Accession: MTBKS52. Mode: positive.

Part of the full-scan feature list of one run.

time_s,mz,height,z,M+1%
876,502.198,1.9e1,-,-
876,508.461,1.8e1,-,-
876,111.526,5.4e1,-,-
876,483.240,4.6e1,-,-
876,243.878,4.3e1,-,-
876,552.506,2.1e1,-,-
876,417.226,1.6e1,-,-
877,291.599,2.5e1,-,-
877,526.502,1.5e1,-,-
877,143.961,5.1e1,-,-
877,140.998,4.6e1,-,-
877,564.502,2.0e1,-,-
878,352.305,2.8e1,-,-
878,576.513,2.7e1,-,-
878,548.471,1.6e1,-,-
879,223.983,2.7e1,-,-
879,580.176,2.0e1,-,-
880,633.370,4.5e1,-,-
880,141.987,3.1e1,-,-
880,304.961,2.7e1,-,-
880,467.249,7.9e1,-,-
880,497.275,5.0e1,-,-
880,626.280,1.5e1,-,-
881,302.966,4.6e1,-,-
881,381.220,3.0e1,-,-
881,492.421,2.4e1,-,-
881,536.485,2.1e1,-,-
881,631.349,1.9e1,-,-
881,506.450,1.8e1,-,-
881,534.452,1.5e1,-,-
881,494.434,2.7e1,-,-
881,315.188,2.1e1,-,-
881,606.542,1.5e1,-,-
882,578.525,2.4e1,-,-
882,911.208,1.4e1,-,-
882,383.167,4.2e1,-,-
882,115.969,2.2e1,-,-
882,531.347,2.1e1,-,-
882,427.234,1.5e1,-,-
883,548.486,2.3e1,-,-
883,510.471,2.0e1,-,-
884,302.961,5.2e1,-,-
884,542.165,3.2e1,-,-
884,140.958,1.8e1,-,-
884,609.144,1.6e1,-,-
884,543.174,4.3e1,-,-
884,691.394,3.4e1,-,-
884,580.167,2.4e1,-,-
884,582.201,1.6e1,3,123
885,522.467,2.4e1,-,-
885,520.445,2.3e1,-,-
885,618.551,1.6e1,-,-
885,634.581,1.9e1,-,-
886,270.086,3.7e1,-,-
886,115.967,2.9e1,-,-
886,540.160,2.4e1,-,-
886,510.460,2.6e1,1,38
886,524.492,2.0e1,-,-
886,484.452,1.5e1,-,-
887,673.387,7.1e1,-,-
887,600.380,4.7e1,-,-
887,383.663,1.4e1,-,-
887,449.238,6.6e1,-,-
887,182.964,5.2e1,-,-
887,542.173,3.8e1,-,-
887,145.958,2.9e1,-,-
887,606.550,2.8e1,-,-
887,494.443,2.7e1,-,-
887,536.475,2.5e1,-,-
887,632.567,1.8e1,-,-
888,141.001,5.0e1,-,-
888,590.517,2.6e1,-,-
888,594.559,2.5e1,-,-
888,302.963,5.9e1,-,-
888,649.357,2.4e1,-,-
889,538.495,2.8e1,-,-
889,969.475,1.8e1,-,-
889,138.981,1.8e1,-,-
889,548.489,2.0e1,-,-
890,543.164,4.7e1,-,-
890,991.455,1.5e1,-,-
891,304.963,2.1e1,-,-
891,600.373,5.4e1,-,-
891,568.540,2.5e1,-,-
891,486.257,1.6e1,-,-
891,156.990,1.4e1,-,-
892,314.264,5.7e1,-,-
892,633.364,4.1e1,1,43
892,241.877,3.6e1,-,-
892,284.899,3.5e1,-,-
892,622.593,2.3e1,-,-
892,265.244,2.0e1,-,-
892,641.088,1.8e1,-,-
893,599.369,7.9e1,-,-
893,270.089,1.8e1,-,-
893,498.476,1.8e1,-,-
893,427.218,1.4e1,-,-
893,465.239,6.0e1,-,-
893,508.242,4.9e1,-,-
893,634.587,2.1e1,-,-
893,466.254,1.9e1,-,-
893,114.020,1.7e1,-,-
894,140.998,6.6e1,-,-
894,540.168,2.6e1,-,-
894,300.958,1.6e1,-,-
894,470.452,1.5e1,-,-
894,239.234,1.5e1,-,-
895,110.022,3.8e1,-,-
895,580.170,2.2e1,-,-
895,529.217,2.0e1,-,-
895,158.968,1.7e1,-,-
895,607.532,1.5e1,-,-
895,633.376,3.9e1,-,-
895,520.455,3.1e1,-,-
896,494.447,3.2e1,-,-
896,614.510,2.0e1,-,-
896,484.450,1.5e1,-,-
896,616.536,1.4e1,-,-
896,186.979,5.5e1,-,-
896,540.507,3.0e1,-,-
896,304.957,2.0e1,-,-
896,291.607,1.9e1,-,-
896,767.400,1.9e1,-,-
896,497.464,1.6e1,-,-
896,660.581,1.5e1,-,-
897,245.875,3.2e1,-,-
897,580.543,2.9e1,-,-
897,664.631,1.4e1,-,-
897,145.955,4.0e1,-,-
897,284.906,3.7e1,-,-
897,622.575,2.4e1,-,-
897,512.486,2.4e1,-,-
897,468.433,1.9e1,-,-
898,649.353,3.9e1,-,-
898,144.985,3.9e1,-,-
898,534.463,3.3e1,-,-
898,520.443,3.2e1,-,-
898,620.563,3.2e1,-,-
898,554.524,3.0e1,-,-
898,101.509,3.0e1,-,-
898,606.555,2.8e1,-,-
898,608.564,2.1e1,-,-
898,113.966,3.5e1,-,-
898,315.188,2.3e1,-,-
898,117.965,2.1e1,-,-
898,156.989,1.9e1,-,-
899,381.218,3.4e1,-,-
899,562.490,3.0e1,-,-
899,594.552,3.0e1,-,-
899,482.441,3.0e1,-,-
899,453.748,2.5e1,-,-
899,454.396,2.4e1,-,-
899,660.600,1.7e1,-,-
899,470.446,1.7e1,-,-
899,163.992,1.6e1,-,-
899,505.217,5.7e1,-,-
899,336.312,5.7e1,-,-
899,282.268,4.7e1,-,-
899,552.513,3.5e1,-,-
899,281.241,3.2e1,-,-
899,632.572,2.8e1,-,-
900,243.881,7.2e1,-,-
900,284.900,4.4e1,-,-
900,829.454,3.4e1,1,63
900,496.456,3.2e1,-,-
900,689.346,2.4e1,-,-
900,648.608,2.1e1,-,-
900,658.585,1.6e1,-,-
900,141.985,8.0e1,-,-
900,508.243,4.6e1,-,-
900,829.436,3.7e1,1,57
900,642.437,3.4e1,-,-
900,510.467,3.3e1,-,-
900,790.468,3.0e1,1,57
900,540.518,2.9e1,-,-
900,518.440,2.3e1,-,-
900,624.604,2.0e1,-,-
901,505.227,5.9e1,1,33
901,524.484,4.1e1,-,-
901,748.415,3.1e1,-,-
901,590.519,3.0e1,-,-
901,142.991,3.6e1,-,-
901,506.445,2.7e1,-,-
901,100.964,2.1e1,-,-
902,633.362,3.0e1,-,-
902,622.574,2.8e1,-,-
902,311.246,1.6e1,-,-
902,182.963,7.4e1,-,-
902,167.986,1.8e1,-,-
902,355.333,1.7e1,-,-
903,578.529,3.2e1,-,-
903,975.480,5.1e1,1,71
903,576.509,3.0e1,-,-
903,976.476,2.8e1,-,-
904,643.204,7.4e1,-,-
904,536.478,4.0e1,-,-
904,480.428,2.9e1,-,-
904,282.270,7.2e1,1,24
904,617.364,5.1e1,-,-
904,520.449,3.5e1,-,-
